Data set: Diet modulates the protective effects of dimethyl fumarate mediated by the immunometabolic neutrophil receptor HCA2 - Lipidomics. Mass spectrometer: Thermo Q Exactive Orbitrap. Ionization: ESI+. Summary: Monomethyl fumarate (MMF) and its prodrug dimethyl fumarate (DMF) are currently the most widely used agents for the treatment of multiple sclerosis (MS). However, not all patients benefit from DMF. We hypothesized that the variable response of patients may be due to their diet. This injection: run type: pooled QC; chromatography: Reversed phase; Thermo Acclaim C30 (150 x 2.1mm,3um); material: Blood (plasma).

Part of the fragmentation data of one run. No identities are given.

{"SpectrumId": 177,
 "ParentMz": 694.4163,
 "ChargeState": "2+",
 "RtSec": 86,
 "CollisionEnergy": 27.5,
 "m_z": [111.0443,113.0600,131.0708,133.0863,137.0608,155.0711,175.0970,177.1126,239.1497,243.1242,283.1756,287.1506,1348.7234,1349.6954],
 "i": [10,7,8,100,6,10,7,29,6,5,7,5,7,7]}

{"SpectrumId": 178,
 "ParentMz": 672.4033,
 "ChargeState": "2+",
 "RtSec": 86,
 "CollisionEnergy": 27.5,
 "m_z": [95.0495,111.0444,113.0599,131.0707,133.0863,137.0601,155.0700,177.1127,195.1234,199.0968,239.1491,243.1236,283.1752,1305.6985],
 "i": [9,10,8,7,100,6,8,26,6,6,6,8,8,8]}

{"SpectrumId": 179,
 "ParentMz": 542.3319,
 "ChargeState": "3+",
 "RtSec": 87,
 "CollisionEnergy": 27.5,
 "m_z": [125.9533,128.7704,303.2458,319.9107,374.2534,389.3086,497.9522,660.5997,995.5198],
 "i": [51,60,67,75,91,79,91,100,88]}

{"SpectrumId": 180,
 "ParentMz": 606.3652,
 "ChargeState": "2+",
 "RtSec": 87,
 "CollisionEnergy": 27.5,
 "m_z": [86.5182,87.0444,89.0600,91.9513,133.0862,177.1120,198.0963,279.3722,439.5119,466.6379,618.5726,876.0544,904.5734,1186.2261],
 "i": [10,33,100,33,83,13,10,11,11,11,11,11,12,13]}

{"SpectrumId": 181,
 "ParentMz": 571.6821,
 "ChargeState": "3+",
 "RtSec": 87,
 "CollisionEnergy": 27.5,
 "m_z": [133.0865,162.2615,163.6304,178.2792,184.3211,198.7493,204.8780,214.3490,333.1634,441.4430,587.8898,640.2402,747.5491,1231.6439],
 "i": [88,54,49,67,46,57,56,59,79,73,100,77,87,94]}

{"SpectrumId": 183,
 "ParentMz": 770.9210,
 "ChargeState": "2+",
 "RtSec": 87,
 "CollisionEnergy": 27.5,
 "m_z": [133.0862,177.1124,277.1063,365.1582,409.1843,497.2365,541.2609,585.2885,1171.5967,1215.6174,1259.6432,1303.6932,1347.6923,1391.7069],
 "i": [100,33,23,24,24,33,26,32,19,25,38,52,29,26]}

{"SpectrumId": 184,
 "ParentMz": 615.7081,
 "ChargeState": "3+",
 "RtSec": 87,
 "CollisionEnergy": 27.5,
 "m_z": [128.6708,128.9731,133.0857,144.3400,147.4932,150.2160,177.1123,219.0671,319.1361,330.0758,378.2374,596.1841,744.4915,1498.1768],
 "i": [17,18,100,15,15,19,34,23,27,27,27,30,30,32]}

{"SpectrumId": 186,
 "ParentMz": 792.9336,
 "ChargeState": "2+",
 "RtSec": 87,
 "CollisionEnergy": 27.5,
 "m_z": [133.0865,177.1126,321.1334,365.1588,409.1870,453.2115,541.2693,585.2936,629.3162,1259.6868,1303.6938,1347.7238,1391.7480,1435.7600],
 "i": [100,20,22,37,29,30,38,44,32,32,67,51,63,41]}

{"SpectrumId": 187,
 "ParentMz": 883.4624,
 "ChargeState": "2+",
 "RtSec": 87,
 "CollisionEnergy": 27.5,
 "m_z": [133.0859,191.9998,276.1243,284.0515,312.5436,327.4945,341.7766,484.1067,497.7860,666.2407,883.4734,1415.9126,1727.9832,1728.9923],
 "i": [5,5,3,3,4,4,3,4,4,4,100,5,91,24]}

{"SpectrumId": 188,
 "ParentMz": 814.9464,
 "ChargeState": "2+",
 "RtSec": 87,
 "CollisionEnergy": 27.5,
 "m_z": [133.0863,177.1132,365.1575,409.1837,453.2111,497.2390,541.2629,585.2924,629.3137,1303.7025,1347.7123,1391.7457,1435.7725,1479.8088],
 "i": [100,32,27,30,30,43,50,47,24,45,76,48,59,32]}

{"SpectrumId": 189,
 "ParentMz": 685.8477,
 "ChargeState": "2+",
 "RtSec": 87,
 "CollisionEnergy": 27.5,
 "m_z": [95.0495,111.0442,113.0602,131.0704,133.0863,137.0605,155.0708,177.1126,195.1229,239.1502,243.1239,283.1759,1331.7415,1332.7483],
 "i": [9,11,8,10,100,6,9,27,6,9,6,6,24,32]}

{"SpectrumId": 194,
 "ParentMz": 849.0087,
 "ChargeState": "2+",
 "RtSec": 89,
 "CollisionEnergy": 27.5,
 "m_z": [131.0704,133.0863,134.0895,155.0703,175.0965,177.1124,248.1865,283.1758,370.2499,393.5016,524.6265,602.2833,1657.8984,1658.9231],
 "i": [9,100,8,8,8,29,6,12,7,7,8,9,12,15]}

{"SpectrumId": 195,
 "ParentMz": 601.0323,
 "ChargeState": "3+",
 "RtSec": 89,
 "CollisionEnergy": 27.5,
 "m_z": [127.1450,130.4623,133.0865,177.1120,248.5834,295.5565,422.0068,515.2816,673.6755,731.6106,1125.6804,1507.2572,1603.9712,1674.8350],
 "i": [37,41,61,56,55,65,67,65,62,82,70,84,87,100]}

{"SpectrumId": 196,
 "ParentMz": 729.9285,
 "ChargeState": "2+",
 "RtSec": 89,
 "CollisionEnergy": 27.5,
 "m_z": [111.0445,113.0601,131.0709,133.0864,137.0604,155.0708,175.0974,177.1125,199.0974,239.1509,243.1241,283.1755,1419.7921,1420.7969],
 "i": [11,8,10,100,6,6,5,24,7,5,4,5,16,24]}

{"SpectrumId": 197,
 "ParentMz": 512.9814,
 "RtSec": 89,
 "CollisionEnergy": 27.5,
 "m_z": [57.0178,71.9161,91.9535,104.1073,184.0743,185.9238,477.1886,504.8729],
 "i": [30,15,30,31,100,14,22,16]}

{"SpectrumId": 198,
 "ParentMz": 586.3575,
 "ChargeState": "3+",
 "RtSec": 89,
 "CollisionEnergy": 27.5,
 "m_z": [124.5748,129.7050,133.0858,216.5620,227.1278,718.7029],
 "i": [52,57,83,69,66,100]}

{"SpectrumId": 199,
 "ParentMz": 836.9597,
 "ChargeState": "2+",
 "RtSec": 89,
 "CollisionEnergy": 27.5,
 "m_z": [133.0862,139.6886,144.9391,151.8578,172.2075,198.9223,200.4074,206.3154,305.8065,450.8993,541.2713,549.1651,633.0362,654.2202],
 "i": [100,25,22,30,29,28,27,32,35,37,47,37,39,45]}

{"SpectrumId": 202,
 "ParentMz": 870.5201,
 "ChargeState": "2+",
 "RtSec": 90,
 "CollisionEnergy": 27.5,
 "m_z": [129.7704,133.0863,145.6572,160.4227,177.1128,426.2238,435.2167,437.5975,669.3198,701.8952,916.0469,1701.9725],
 "i": [10,100,10,11,37,16,18,15,17,18,21,21]}

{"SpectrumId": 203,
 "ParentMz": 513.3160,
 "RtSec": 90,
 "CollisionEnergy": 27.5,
 "m_z": [57.0180,91.9482,91.9542,104.1078,161.0371,184.0740,185.0778,348.3057,447.4583,477.1879],
 "i": [25,34,38,45,17,100,29,15,15,20]}

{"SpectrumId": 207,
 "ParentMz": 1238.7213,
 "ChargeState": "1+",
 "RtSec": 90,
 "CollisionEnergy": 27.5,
 "m_z": [89.0600,91.9480,91.9546,133.0864,256.7222,455.2980,542.1850],
 "i": [100,65,84,58,24,27,24]}

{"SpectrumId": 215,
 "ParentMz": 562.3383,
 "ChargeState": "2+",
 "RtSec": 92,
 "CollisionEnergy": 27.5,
 "m_z": [91.7172,91.9500,91.9554,111.6069,116.3411,150.5243,479.9625,568.7801],
 "i": [20,100,45,21,24,23,28,24]}

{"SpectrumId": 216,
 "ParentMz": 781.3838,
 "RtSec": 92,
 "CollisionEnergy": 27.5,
 "m_z": [89.0603,91.9506,113.9815,133.0868,165.1366,177.1145,189.9417,248.0338,752.7266],
 "i": [75,100,21,41,20,26,24,22,23]}

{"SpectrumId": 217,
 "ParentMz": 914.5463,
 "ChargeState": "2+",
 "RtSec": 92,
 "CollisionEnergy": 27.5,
 "m_z": [133.0859,155.1316,183.2727,187.5116,297.4388,469.5309,567.3272,596.9491,729.7068,930.6943,951.3219,1126.5094,1231.2722,1323.1597],
 "i": [100,32,33,31,42,42,46,44,46,59,56,55,49,54]}

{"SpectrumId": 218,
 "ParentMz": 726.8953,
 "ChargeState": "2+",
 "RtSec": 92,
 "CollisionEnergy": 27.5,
 "m_z": [123.0498,125.9473,130.2055,133.0872,145.8114,151.0362,164.0759,196.8183,353.0366,1353.7627],
 "i": [66,66,67,76,89,71,78,77,100,84]}

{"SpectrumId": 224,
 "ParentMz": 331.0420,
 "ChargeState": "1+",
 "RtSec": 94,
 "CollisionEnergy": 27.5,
 "m_z": [56.9652,91.9496,199.0753,217.0862,225.0561,243.0659,261.0771,266.0822,269.0458,287.0554,305.0666,310.0716,328.0821,331.0467],
 "i": [12,12,17,13,45,90,27,20,23,100,46,10,12,33]}

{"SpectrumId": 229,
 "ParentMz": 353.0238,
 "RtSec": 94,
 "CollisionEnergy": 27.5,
 "m_z": [91.9530,263.0407,265.0465,295.0303,309.0394,327.0497,332.0522],
 "i": [46,40,48,35,100,45,28]}

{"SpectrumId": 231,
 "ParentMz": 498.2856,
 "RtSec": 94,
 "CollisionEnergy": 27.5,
 "m_z": [76.0953,91.9498,125.8588],
 "i": [22,100,28]}

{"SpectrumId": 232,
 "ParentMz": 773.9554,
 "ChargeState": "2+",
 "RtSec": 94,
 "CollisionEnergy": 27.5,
 "m_z": [133.0856,136.0624,138.9461,171.0645,177.1123,181.4057,185.0301,247.8224,1099.1268],
 "i": [100,27,22,32,44,29,34,35,53]}

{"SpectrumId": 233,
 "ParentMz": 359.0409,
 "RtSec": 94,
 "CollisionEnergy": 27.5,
 "m_z": [91.9531,138.0528,191.9356,199.9906,204.0254,240.2337,244.8931,255.0331,269.0496,287.0599,301.0389,313.0048,315.0547,359.0450],
 "i": [6,4,4,8,9,15,4,4,41,14,10,5,5,100]}

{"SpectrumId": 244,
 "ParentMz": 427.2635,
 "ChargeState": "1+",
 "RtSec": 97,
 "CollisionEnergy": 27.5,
 "m_z": [91.9527,427.2680],
 "i": [1,100]}

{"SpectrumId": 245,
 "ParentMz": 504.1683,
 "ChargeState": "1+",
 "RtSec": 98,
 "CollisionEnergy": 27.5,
 "m_z": [91.9514,125.0155,146.0604,175.0869,179.0629,203.1186,207.0576,219.1134,238.0999,267.0805,298.1229,504.1727],
 "i": [2,9,73,7,7,11,3,2,7,100,4,12]}

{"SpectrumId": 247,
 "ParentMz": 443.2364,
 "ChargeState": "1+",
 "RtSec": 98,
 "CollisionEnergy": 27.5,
 "m_z": [76.9623,91.9541,180.1083,364.1899,408.7571,410.8828,443.2405],
 "i": [14,16,19,18,15,17,100]}

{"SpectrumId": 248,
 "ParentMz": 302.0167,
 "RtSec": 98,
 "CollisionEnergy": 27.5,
 "m_z": [112.0999,158.0603,227.1185,270.1244],
 "i": [6,8,100,93]}

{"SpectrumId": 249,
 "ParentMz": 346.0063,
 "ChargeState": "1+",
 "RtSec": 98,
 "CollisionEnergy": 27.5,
 "m_z": [91.9493,91.9541,216.9014,301.9965,302.0307],
 "i": [46,31,35,33,100]}

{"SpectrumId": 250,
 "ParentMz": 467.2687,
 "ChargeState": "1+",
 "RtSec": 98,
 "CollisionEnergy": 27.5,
 "m_z": [51.9189,56.9600,57.0380,91.9489,91.9544,215.2204,221.1118,424.2606,467.2744],
 "i": [4,2,2,4,4,2,2,2,100]}

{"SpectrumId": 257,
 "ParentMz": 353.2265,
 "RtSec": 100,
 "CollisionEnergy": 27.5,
 "m_z": [75.9447,91.9502,137.9681,186.1814,309.0394,353.2308],
 "i": [1,2,1,1,1,100]}

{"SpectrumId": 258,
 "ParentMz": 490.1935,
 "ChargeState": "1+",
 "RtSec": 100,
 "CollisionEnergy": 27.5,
 "m_z": [60.0811,81.0760,91.9532,129.1105,161.9817,434.2803],
 "i": [74,81,93,78,85,100]}

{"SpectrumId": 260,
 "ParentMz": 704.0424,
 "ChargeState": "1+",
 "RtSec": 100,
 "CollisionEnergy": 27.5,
 "m_z": [91.9513,233.7656,337.0624,412.9654],
 "i": [28,24,93,100]}

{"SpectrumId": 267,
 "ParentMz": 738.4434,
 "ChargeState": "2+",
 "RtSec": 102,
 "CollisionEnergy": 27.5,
 "m_z": [131.0708,133.0863,135.6726,147.2443,152.2924,177.1128,281.8159,331.4151,821.1188],
 "i": [19,100,13,15,14,31,14,16,18]}

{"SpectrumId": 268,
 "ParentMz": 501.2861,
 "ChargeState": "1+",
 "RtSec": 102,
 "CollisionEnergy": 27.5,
 "m_z": [65.9464,78.0919,88.0663,91.9522,122.0717,123.0795,132.0882,167.0942,219.1753,265.1119,283.1229,381.0241,501.2917],
 "i": [4,4,4,6,5,5,4,6,71,15,46,5,100]}

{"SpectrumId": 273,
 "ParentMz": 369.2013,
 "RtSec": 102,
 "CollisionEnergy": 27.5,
 "m_z": [54.0313,85.0286,195.0862,220.7675,277.2169,281.7175,295.2271],
 "i": [18,100,24,26,74,22,26]}

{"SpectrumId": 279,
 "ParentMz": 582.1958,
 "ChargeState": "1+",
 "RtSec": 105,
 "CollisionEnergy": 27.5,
 "m_z": [57.0341,58.0124,78.0213,85.0652,91.9494,91.9546,93.0108,104.1074,113.0598,179.1574,197.1148,485.3528,501.0164,523.2440],
 "i": [96,34,32,37,80,63,100,96,59,38,46,47,54,76]}

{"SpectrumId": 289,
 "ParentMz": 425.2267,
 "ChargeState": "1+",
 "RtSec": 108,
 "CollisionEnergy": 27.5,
 "m_z": [91.9497,91.9550,103.1348],
 "i": [100,78,43]}

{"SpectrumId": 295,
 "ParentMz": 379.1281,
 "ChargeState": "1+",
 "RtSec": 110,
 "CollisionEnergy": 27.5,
 "m_z": [63.0462,91.9516,96.0670,96.9071,129.0869,153.9276,253.7748,259.8618,309.1708],
 "i": [19,100,25,22,23,25,25,24,62]}

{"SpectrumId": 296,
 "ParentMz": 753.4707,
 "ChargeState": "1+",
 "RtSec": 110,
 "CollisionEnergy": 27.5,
 "m_z": [89.0601,91.9504,183.9719,753.4777],
 "i": [27,49,13,100]}

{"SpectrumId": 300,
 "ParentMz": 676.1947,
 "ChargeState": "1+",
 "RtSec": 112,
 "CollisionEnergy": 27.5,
 "m_z": [56.0845,57.0339,85.0649,91.9483,91.9542,93.0105,95.0075,102.0745,147.0204,507.0807],
 "i": [20,100,27,54,49,92,30,21,26,25]}

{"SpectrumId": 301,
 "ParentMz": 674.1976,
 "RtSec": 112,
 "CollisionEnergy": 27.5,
 "m_z": [57.0340,71.0498,79.9111,81.0252,87.0444,91.9490,93.0105,107.0262,145.1512,149.0366],
 "i": [60,38,32,32,37,65,100,48,30,37]}

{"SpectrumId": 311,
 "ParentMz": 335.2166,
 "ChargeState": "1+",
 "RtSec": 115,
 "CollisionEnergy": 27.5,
 "m_z": [91.9504,180.0980,313.0497,335.2202],
 "i": [1,1,1,100]}

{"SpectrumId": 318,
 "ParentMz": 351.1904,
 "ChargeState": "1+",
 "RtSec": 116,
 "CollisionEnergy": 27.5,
 "m_z": [91.9490,91.9541,235.0389],
 "i": [88,83,100]}

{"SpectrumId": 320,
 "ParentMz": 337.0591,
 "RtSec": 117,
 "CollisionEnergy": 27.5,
 "m_z": [91.9515,111.0219,175.0452,178.0091,203.0777,204.0251,217.0570,221.0886,233.0516,247.0678,279.0582,293.3514,305.8277,337.0626],
 "i": [4,2,3,3,8,21,4,6,6,7,13,2,3,100]}

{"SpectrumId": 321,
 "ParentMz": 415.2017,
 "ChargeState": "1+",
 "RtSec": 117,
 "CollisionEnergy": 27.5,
 "m_z": [85.0287,91.9517,120.0812,146.0602,165.1608,175.0873,203.1184,235.0905,237.1066,245.9882,276.1110,359.1431,415.2056],
 "i": [4,7,15,8,6,15,100,18,11,5,5,5,90]}

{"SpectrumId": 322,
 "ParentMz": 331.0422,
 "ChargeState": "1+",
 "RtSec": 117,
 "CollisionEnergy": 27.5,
 "m_z": [51.9289,91.9508,112.0410,142.8971,243.0662,287.0562,331.0467],
 "i": [31,52,26,32,40,100,42]}

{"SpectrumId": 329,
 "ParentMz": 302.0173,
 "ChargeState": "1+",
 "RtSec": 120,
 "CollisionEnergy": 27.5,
 "m_z": [85.9553,91.9491,91.9542,112.1000,113.9643,217.0282],
 "i": [22,23,22,100,22,39]}

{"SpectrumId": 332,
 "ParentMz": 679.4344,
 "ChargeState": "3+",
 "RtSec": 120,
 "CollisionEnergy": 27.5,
 "m_z": [216.7688,309.9884,451.1438,485.4210,679.4404,788.0364,934.3485,1088.4829,1491.2798,1687.8838,1949.5804],
 "i": [4,4,5,5,100,5,6,6,6,6,8]}

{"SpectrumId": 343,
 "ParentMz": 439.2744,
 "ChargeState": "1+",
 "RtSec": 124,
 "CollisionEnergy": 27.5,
 "m_z": [91.9507,219.1750,221.1114,439.2790],
 "i": [2,100,29,11]}

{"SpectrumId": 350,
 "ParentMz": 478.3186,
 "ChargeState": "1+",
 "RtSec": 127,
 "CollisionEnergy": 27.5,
 "m_z": [91.9525,137.0242,169.8190,172.0673,314.8602,320.2258,394.3398,397.6621,415.3189,434.2642,449.2812,478.3231],
 "i": [1,1,1,1,1,1,1,1,1,1,1,100]}

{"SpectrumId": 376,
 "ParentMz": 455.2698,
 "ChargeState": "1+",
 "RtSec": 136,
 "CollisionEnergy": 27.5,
 "m_z": [120.0812,219.1750,237.1062,455.2741],
 "i": [24,100,18,10]}

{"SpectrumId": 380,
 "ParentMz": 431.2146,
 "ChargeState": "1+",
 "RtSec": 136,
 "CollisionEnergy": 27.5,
 "m_z": [89.9777,91.9502,146.9821,285.2431,387.1908,431.2184],
 "i": [6,16,61,46,9,100]}

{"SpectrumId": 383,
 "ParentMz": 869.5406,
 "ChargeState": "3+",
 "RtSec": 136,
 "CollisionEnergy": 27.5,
 "m_z": [204.9337,307.2615,508.8539,773.2632,938.2843,968.0085,1040.9656,2453.8691],
 "i": [45,100,82,68,71,70,69,87]}

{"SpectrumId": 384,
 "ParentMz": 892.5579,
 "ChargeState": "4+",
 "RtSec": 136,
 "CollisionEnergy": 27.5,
 "m_z": [296.1491,309.2821,329.7328,621.1788,1146.2765,1152.0985,2047.0575,2207.4119,2247.7397],
 "i": [54,91,58,80,87,85,100,89,97]}

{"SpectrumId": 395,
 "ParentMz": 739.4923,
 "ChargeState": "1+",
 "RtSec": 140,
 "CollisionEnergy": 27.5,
 "m_z": [89.0601,91.9476,91.9530,98.8751,124.1593,133.0867,212.2390,283.8828,409.2531,459.7191,739.4987],
 "i": [15,6,15,5,5,5,5,6,11,6,100]}

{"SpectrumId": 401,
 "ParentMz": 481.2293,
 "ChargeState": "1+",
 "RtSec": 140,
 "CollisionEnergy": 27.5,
 "m_z": [87.9958,91.9503,104.1079,146.9823,153.9673,184.0740,481.2342],
 "i": [22,63,44,40,23,30,100]}

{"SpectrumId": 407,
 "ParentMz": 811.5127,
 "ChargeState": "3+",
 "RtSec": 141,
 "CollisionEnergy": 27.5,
 "m_z": [177.1120,206.0816,208.0284,309.2791,359.4840,419.2240,494.0684,776.7446,1082.9139,1368.7915,1391.1293,2381.5986,2424.0269],
 "i": [49,29,31,100,39,36,38,46,41,49,49,53,52]}

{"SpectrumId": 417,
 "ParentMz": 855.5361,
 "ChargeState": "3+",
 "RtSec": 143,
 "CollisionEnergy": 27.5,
 "m_z": [177.1121,307.2650,309.2808,585.9395,661.5729,671.6783,875.2423,898.4505,1070.3396,1220.9822,1833.6213,1919.8159,2055.4744,2116.7405],
 "i": [76,44,100,38,38,42,41,43,42,47,47,44,47,43]}

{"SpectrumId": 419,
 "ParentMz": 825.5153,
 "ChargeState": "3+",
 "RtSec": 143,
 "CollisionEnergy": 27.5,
 "m_z": [201.6406,218.7240,219.2412,281.2498,307.2648,309.2792,458.6714,868.7991,1792.6104],
 "i": [42,41,38,57,90,100,56,69,84]}

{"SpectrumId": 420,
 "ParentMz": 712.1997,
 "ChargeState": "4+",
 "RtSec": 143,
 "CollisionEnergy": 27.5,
 "m_z": [415.0317,610.9854,802.2564,1501.2661,1559.4841,2215.8130],
 "i": [78,78,88,100,90,97]}

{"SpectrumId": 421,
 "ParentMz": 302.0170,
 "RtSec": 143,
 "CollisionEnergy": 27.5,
 "m_z": [91.9487,103.9624,110.0229,112.1002,200.7599],
 "i": [74,31,32,100,25]}

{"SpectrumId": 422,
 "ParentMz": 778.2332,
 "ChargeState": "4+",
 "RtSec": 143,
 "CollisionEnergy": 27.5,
 "m_z": [309.2795,384.4318,423.2311,1472.4211,1829.4592,2441.8040,2664.1475],
 "i": [100,35,38,53,48,54,52]}

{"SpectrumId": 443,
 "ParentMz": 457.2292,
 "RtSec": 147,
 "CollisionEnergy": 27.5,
 "m_z": [91.9515,123.9452,137.9054,146.9823,260.7497,311.2608,413.2107,432.0725,457.2333],
 "i": [22,7,8,43,8,31,9,8,100]}

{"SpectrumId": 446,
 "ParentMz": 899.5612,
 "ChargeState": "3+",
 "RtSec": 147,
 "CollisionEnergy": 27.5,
 "m_z": [239.1507,276.8924,283.1742,307.2641,309.2789,310.7703,348.9625,371.2309,459.2879,810.0956,1010.9484,2348.8188],
 "i": [19,17,26,44,100,17,20,21,27,28,25,28]}

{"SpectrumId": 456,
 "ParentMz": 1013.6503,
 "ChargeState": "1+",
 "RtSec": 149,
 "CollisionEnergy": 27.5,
 "m_z": [86.0967,104.1073,184.0739,476.3148,494.3258,520.3406],
 "i": [4,23,100,4,14,5]}

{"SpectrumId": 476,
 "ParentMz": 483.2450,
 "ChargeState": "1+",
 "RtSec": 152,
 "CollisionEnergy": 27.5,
 "m_z": [69.0700,81.0703,82.9822,91.9529,104.1074,146.9822,184.0740,185.0778,214.2109,337.2753,483.2510],
 "i": [2,3,2,7,6,45,100,29,2,17,16]}

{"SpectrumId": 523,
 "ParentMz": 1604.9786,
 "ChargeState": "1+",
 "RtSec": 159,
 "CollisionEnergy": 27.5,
 "m_z": [113.6558,146.9820,189.5221,283.2631,306.1042,355.0558,428.3759,462.0261,483.2491,507.2509,542.3221,566.3240,656.7516,715.5139],
 "i": [2,7,3,4,4,4,4,4,100,54,68,34,5,5]}

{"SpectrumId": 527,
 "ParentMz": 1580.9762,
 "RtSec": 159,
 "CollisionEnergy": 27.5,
 "m_z": [146.9817,337.2754,483.2497,484.2584,534.3585,542.3235],
 "i": [4,2,100,2,3,67]}

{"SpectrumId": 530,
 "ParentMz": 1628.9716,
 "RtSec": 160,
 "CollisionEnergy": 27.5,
 "m_z": [205.0815,232.6564,320.0518,341.9540,458.2353,483.2510,484.2550,507.2489,542.3243,543.3196,566.3279,938.0096,1066.9596,1507.3574],
 "i": [11,10,12,14,14,100,17,76,57,14,30,16,16,18]}

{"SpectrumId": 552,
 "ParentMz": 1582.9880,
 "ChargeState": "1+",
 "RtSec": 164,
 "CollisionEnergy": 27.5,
 "m_z": [182.2639,184.0742,372.4696,440.4486,483.2487,484.2533,485.2560,488.4981,520.3460,542.3244,543.3275,544.3322,595.1094,681.2055],
 "i": [5,11,6,5,100,56,12,6,8,48,47,13,7,7]}

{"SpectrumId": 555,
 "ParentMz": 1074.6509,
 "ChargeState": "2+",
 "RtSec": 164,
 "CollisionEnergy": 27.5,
 "m_z": [198.3789,375.1719,483.2488,483.3082,484.2540,507.2535,508.2564,542.3235,543.3279,566.3297,838.9299,931.8290,1043.3048],
 "i": [7,8,100,9,35,29,11,73,34,13,11,9,10]}

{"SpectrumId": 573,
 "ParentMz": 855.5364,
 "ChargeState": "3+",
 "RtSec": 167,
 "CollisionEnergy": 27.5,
 "m_z": [177.1124,195.1226,221.1395,239.1497,243.1227,283.1763,283.2641,307.2646,309.2794,310.2837,327.2024,371.2289,375.2020,2135.0642],
 "i": [27,5,6,6,5,7,6,8,100,20,9,5,7,5]}

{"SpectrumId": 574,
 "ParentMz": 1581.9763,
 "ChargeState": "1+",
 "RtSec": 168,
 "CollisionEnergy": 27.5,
 "m_z": [115.7558,123.3247,169.2075,205.5784,210.1541,292.3895,416.9715,448.4600,483.2502,542.3235],
 "i": [20,21,23,29,34,29,33,38,100,64]}

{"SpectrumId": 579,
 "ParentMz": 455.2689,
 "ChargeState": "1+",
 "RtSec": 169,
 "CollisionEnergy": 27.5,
 "m_z": [85.0524,120.0811,146.0604,152.0532,161.0715,175.0869,189.1025,203.1184,235.0904,236.0983,237.1062,343.1476,399.2110,455.2754],
 "i": [22,30,16,16,5,6,11,43,82,75,7,8,100,6]}

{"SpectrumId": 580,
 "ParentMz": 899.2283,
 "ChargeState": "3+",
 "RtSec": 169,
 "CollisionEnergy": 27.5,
 "m_z": [195.1223,199.0965,221.1387,239.1488,283.1752,307.2643,309.2792,310.2822,327.2032,371.2270,415.2562,419.2286,1150.8569,1426.0105],
 "i": [4,4,5,7,10,5,100,20,9,7,7,5,4,4]}

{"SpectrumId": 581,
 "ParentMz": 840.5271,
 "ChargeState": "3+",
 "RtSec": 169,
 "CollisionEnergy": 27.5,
 "m_z": [177.1127,184.0731,195.1228,221.1386,239.1500,243.1236,283.1762,287.1503,307.2621,309.2792,310.2830,327.2023,375.2047,1353.2185],
 "i": [25,6,7,9,6,7,8,5,8,100,21,6,6,5]}

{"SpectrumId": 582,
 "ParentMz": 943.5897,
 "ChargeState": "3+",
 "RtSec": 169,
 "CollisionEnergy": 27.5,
 "m_z": [221.1378,239.1521,254.8720,283.1762,287.1486,309.2792,310.2831,327.2018,356.5165,375.2038,415.2519,518.3245,1096.2820,1799.4786],
 "i": [6,4,4,8,5,100,12,10,4,6,4,5,5,5]}

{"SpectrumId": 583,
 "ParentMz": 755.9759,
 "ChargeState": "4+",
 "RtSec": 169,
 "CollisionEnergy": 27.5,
 "m_z": [283.1758,283.2640,287.1501,309.2791,310.2834,327.2032,371.2261,819.7505,877.7062,1161.0616,1247.3245,1407.1210,1471.0840,2193.8887],
 "i": [10,6,9,100,13,9,9,7,7,7,6,6,8,6]}

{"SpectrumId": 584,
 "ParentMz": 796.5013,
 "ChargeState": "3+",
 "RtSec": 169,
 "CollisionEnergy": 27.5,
 "m_z": [177.1128,239.1493,283.1754,283.2637,287.1498,307.2645,309.2794,310.2837,327.2010,375.2022,899.3864,1299.1964,1402.7318,1960.5947],
 "i": [36,7,9,8,7,8,100,23,9,7,7,7,6,7]}

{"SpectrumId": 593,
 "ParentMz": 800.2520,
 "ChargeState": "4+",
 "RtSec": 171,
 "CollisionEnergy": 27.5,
 "m_z": [239.1491,243.1237,285.5888,309.2794,310.2831,327.2048,361.6654,371.2306,1342.1703,1445.9052,1778.6709,2155.3457,2662.6746],
 "i": [6,5,4,100,16,5,5,5,6,6,6,6,6]}

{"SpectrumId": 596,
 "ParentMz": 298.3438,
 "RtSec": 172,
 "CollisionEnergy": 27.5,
 "m_z": [51.9376,87.9154,91.0274,91.1293,91.9501,99.9873,178.7943,298.3476],
 "i": [2,2,2,2,3,2,2,100]}

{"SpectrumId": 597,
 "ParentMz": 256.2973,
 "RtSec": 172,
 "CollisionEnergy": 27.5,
 "m_z": [60.0810,241.9757,256.3004],
 "i": [1,1,100]}

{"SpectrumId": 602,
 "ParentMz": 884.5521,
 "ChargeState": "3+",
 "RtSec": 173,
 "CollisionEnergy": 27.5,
 "m_z": [195.1232,199.0970,221.1393,239.1488,243.1221,283.1757,309.2795,310.2831,327.2027,331.1771,371.2290,375.2036,415.2562,463.2551],
 "i": [3,4,3,4,3,8,100,10,7,3,6,3,3,3]}

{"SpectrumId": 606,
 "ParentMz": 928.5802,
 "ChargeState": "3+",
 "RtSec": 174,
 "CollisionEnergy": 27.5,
 "m_z": [221.1374,239.1490,283.1758,309.2792,310.2831,327.2019,371.2291,375.2025,415.2563,463.2572,519.3552,1680.1965,2305.4841,2361.8450],
 "i": [4,4,8,100,15,6,5,4,4,5,3,3,3,3]}

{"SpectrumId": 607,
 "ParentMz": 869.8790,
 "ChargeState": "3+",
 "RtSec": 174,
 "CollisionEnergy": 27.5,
 "m_z": [195.1228,221.1385,239.1492,243.1246,283.1752,307.2645,309.2794,310.2828,327.2015,353.3055,371.2279,375.2038,419.2308,2334.2112],
 "i": [4,5,5,4,9,12,100,18,9,3,5,5,5,3]}
